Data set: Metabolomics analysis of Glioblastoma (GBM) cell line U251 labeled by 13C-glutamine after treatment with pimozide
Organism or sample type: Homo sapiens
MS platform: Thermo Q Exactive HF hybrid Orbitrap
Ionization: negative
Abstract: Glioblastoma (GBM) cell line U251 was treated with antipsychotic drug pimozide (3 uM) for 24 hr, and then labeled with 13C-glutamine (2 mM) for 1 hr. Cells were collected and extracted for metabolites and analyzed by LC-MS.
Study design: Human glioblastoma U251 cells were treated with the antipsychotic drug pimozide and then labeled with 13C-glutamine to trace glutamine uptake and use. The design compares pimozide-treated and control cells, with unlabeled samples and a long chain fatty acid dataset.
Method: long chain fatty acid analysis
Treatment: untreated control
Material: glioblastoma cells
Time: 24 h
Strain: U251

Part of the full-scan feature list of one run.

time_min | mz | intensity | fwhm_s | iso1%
15.20 | 223.020 | 9.7e4 | 42 | -
15.20 | 269.004 | 9.1e4 | 23 | -
15.20 | 666.060 | 1.1e5 | 7 | -
15.20 | 218.989 | 8.5e4 | 164 | -
15.20 | 383.015 | 6.8e4 | 6 | -
15.21 | 231.088 | 6.8e4 | 3 | -
15.21 | 273.098 | 6.4e4 | 10 | -
15.21 | 433.233 | 5.8e4 | 2 | -
15.21 | 337.276 | 1.7e5 | 3 | 21
15.21 | 226.995 | 1.5e5 | 165 | -
15.21 | 373.012 | 1.3e5 | 84 | -
15.21 | 786.532 | 1.2e5 | 84 | -
15.21 | 329.161 | 6.0e4 | 2 | -
15.21 | 233.004 | 5.7e4 | 4 | -
15.21 | 613.398 | 1.1e5 | 2 | -
15.21 | 337.030 | 1.1e5 | 38 | -
15.21 | 257.005 | 9.0e4 | 35 | -
15.21 | 262.226 | 7.1e4 | 8 | -
15.21 | 315.008 | 7.1e4 | 27 | -
15.21 | 228.991 | 6.6e4 | 58 | -
15.21 | 231.007 | 5.7e4 | 83 | -
15.21 | 207.007 | 5.9e4 | 60 | -
15.22 | 480.354 | 1.7e5 | 3 | 29
15.22 | 369.037 | 5.7e4 | 12 | -
15.22 | 443.195 | 6.3e4 | 4 | -
15.22 | 479.386 | 1.8e5 | 3 | -
15.22 | 450.997 | 6.9e4 | 4 | -
15.22 | 180.990 | 8.0e4 | 57 | -
15.22 | 320.998 | 7.0e4 | 165 | -
15.22 | 262.994 | 6.1e4 | 58 | -
15.22 | 456.336 | 5.9e4 | 2 | -
15.22 | 481.299 | 5.8e4 | 6 | -
15.23 | 244.987 | 6.1e4 | 61 | -
15.23 | 265.011 | 5.7e4 | 82 | -
15.23 | 356.998 | 5.4e4 | 57 | -
15.23 | 261.223 | 3.3e5 | 11 | -
15.23 | 667.062 | 6.6e4 | 3 | -
15.23 | 301.238 | 5.5e4 | 25 | -
15.23 | 260.998 | 5.5e4 | 2 | -
15.24 | 264.992 | 9.4e4 | 59 | -
